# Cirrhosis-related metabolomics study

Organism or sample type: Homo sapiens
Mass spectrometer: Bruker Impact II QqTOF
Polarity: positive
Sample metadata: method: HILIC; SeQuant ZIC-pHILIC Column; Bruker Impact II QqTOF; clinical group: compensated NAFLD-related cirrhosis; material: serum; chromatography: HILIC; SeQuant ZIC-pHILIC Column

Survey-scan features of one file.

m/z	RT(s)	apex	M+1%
219.078	1620	5.3e2	-
143.060	1620	1.1e3	-
235.055	1621	4.9e2	-
104.997	1623	7.2e2	-
173.991	1623	6.1e2	-
82.030	1626	9.4e2	-
221.094	1626	8.6e2	-
219.080	1627	6.8e2	-
177.013	1629	5.1e2	-
163.024	1630	6.6e2	-
141.045	1631	6.1e2	-
219.078	1633	5.0e2	-
217.045	1636	6.9e2	-
73.069	1636	6.2e2	-
201.067	1637	7.8e2	-
104.997	1638	6.7e2	-
141.045	1640	6.0e2	-
173.992	1640	5.2e2	-
159.002	1642	7.6e2	-
116.991	1642	4.8e2	-
194.123	1644	5.9e2	-
251.187	1645	9.6e2	-
255.202	1645	5.4e2	-
177.061	1648	1.0e3	-
680.490	1648	1.6e3	-
149.029	1648	1.5e3	-
313.151	1648	1.2e3	-
283.271	1648	9.8e2	-
415.218	1648	6.4e2	-
95.090	1648	6.1e2	-
325.317	1649	9.5e2	-
111.122	1649	8.0e2	-
452.287	1650	7.7e2	-
169.128	1650	6.2e2	-
229.186	1650	5.9e2	-
283.235	1650	4.6e2	-
279.167	1650	4.3e2	-
329.013	1650	9.2e2	-
221.124	1650	6.9e2	-
255.237	1651	9.5e2	-
435.255	1651	6.0e2	-
183.144	1652	5.0e2	-
209.159	1652	4.5e2	-
155.113	1653	7.0e2	-
255.200	1653	5.7e2	-
315.240	1654	6.2e2	-
339.334	1655	7.5e2	-
663.465	1655	5.8e2	-
681.496	1657	7.8e2	-
244.198	1658	8.6e2	-
193.165	1658	8.1e2	-
226.187	1660	7.8e2	-
339.336	1660	6.9e2	-
286.252	1660	4.9e2	-
255.239	1660	7.1e2	-
268.197	1660	5.5e2	-
131.123	1661	5.1e2	-
82.030	1661	5.9e2	-
91.058	1662	5.6e2	-
199.176	1662	5.3e2	-
432.248	1662	5.0e2	-
255.201	1662	3.8e2	-
327.016	1663	1.1e3	-
251.189	1663	8.4e2	-
452.282	1665	5.7e2	-
172.139	1665	1.0e3	-
107.972	1666	1.2e3	-
161.102	1666	5.8e2	-
266.179	1667	6.0e2	-
211.176	1667	1.5e3	-
205.092	1667	9.0e2	-
681.490	1667	8.3e2	-
325.320	1667	6.3e2	-
294.215	1668	7.1e2	-
329.015	1669	7.9e2	-
255.237	1670	5.2e2	-
415.219	1671	6.3e2	-
132.107	1671	5.7e2	-
171.106	1671	4.4e2	-
435.259	1671	8.7e2	-
222.154	1671	5.3e2	-
294.958	1673	4.5e2	-
244.196	1673	6.5e2	-
339.332	1673	5.1e2	-
433.242	1673	4.3e2	-
283.270	1674	1.2e3	-
193.165	1674	9.5e2	-
277.187	1674	8.0e2	-
297.252	1674	5.0e2	-
255.202	1674	4.7e2	-
229.187	1675	7.0e2	-
452.287	1675	6.3e2	-
294.213	1675	6.0e2	-
432.248	1675	4.7e2	-
437.277	1675	6.4e2	-
175.154	1675	5.9e2	-
221.124	1676	4.4e2	-
437.273	1676	5.1e2	-
155.113	1678	7.6e2	-
131.124	1678	5.7e2	-
315.239	1678	5.5e2	-
459.259	1678	4.1e2	-
452.282	1678	7.5e2	-
191.169	1678	5.0e2	-
269.218	1679	6.2e2	-
91.059	1680	5.1e2	-
269.253	1680	7.1e2	-
681.494	1680	6.8e2	-
415.222	1680	6.1e2	-
255.202	1680	4.8e2	-
109.106	1682	8.0e2	-
454.303	1682	6.2e2	-
297.250	1682	5.9e2	-
114.096	1682	4.9e2	-
171.107	1682	4.2e2	-
131.124	1683	6.5e2	-
98.980	1683	7.2e2	-
241.221	1685	5.7e2	-
222.153	1685	4.3e2	-
437.275	1685	4.8e2	-
111.121	1686	5.7e2	-
294.214	1686	4.2e2	-
72.085	1687	4.1e2	-
227.208	1688	6.6e2	-
95.090	1688	6.5e2	-
432.248	1689	5.5e2	-
663.460	1690	4.4e2	-
183.144	1690	7.2e2	-
255.202	1690	5.5e2	-
311.265	1690	4.2e2	-
433.240	1691	3.9e2	-
241.224	1691	7.0e2	-
338.349	1692	1.3e3	-
283.235	1692	5.6e2	-
200.171	1693	1.3e3	-
241.187	1694	5.7e2	-
199.176	1694	5.2e2	-
175.154	1694	5.1e2	-
269.255	1694	9.3e2	-
205.092	1694	6.9e2	-
680.490	1694	1.7e3	-
229.187	1694	7.8e2	-
161.102	1694	4.9e2	-
163.081	1694	4.7e2	-
91.058	1696	5.3e2	-
177.061	1696	9.5e2	-
452.283	1696	8.0e2	-
111.122	1696	6.8e2	-
132.108	1696	6.6e2	-
339.332	1697	4.8e2	-
415.219	1697	5.7e2	-
663.465	1697	5.4e2	-
452.289	1698	8.4e2	-
131.123	1698	8.0e2	-
255.238	1698	6.8e2	-
227.208	1698	4.8e2	-
172.139	1699	9.9e2	-
83.026	1699	5.9e2	-
432.246	1699	4.8e2	-
269.218	1700	5.9e2	-
411.260	1700	1.2e3	-
244.198	1700	8.3e2	-
247.216	1701	6.4e2	-
329.011	1702	4.7e2	-
115.117	1703	7.1e2	-
246.213	1704	1.9e3	-
454.299	1704	5.9e2	-
116.076	1704	6.8e2	-
432.246	1704	4.8e2	-
205.091	1705	5.5e2	-
452.282	1706	5.3e2	-
269.254	1707	7.9e2	-
339.333	1708	6.3e2	-
177.061	1708	5.4e2	-
329.218	1709	5.6e2	-
359.321	1712	4.7e2	-
315.239	1713	1.4e3	-
311.207	1713	1.2e3	-
428.286	1713	1.1e3	-
452.286	1713	8.7e2	-
283.234	1713	5.8e2	-
122.086	1714	5.6e2	-
496.352	1714	4.8e2	-
72.085	1714	5.7e2	-
393.248	1716	1.2e3	-
128.076	1716	4.6e2	-
328.292	1717	6.3e2	-
114.096	1717	5.8e2	-
663.464	1717	6.1e2	-
435.259	1718	9.4e2	-
79.079	1718	6.2e2	-
295.273	1718	5.5e2	-
90.059	1718	8.0e2	-
86.101	1718	5.8e2	-
454.301	1718	5.7e2	-
281.255	1718	5.6e2	-
172.140	1718	4.6e2	-
300.260	1718	4.1e2	-
250.184	1719	6.1e2	-
267.239	1719	5.2e2	-
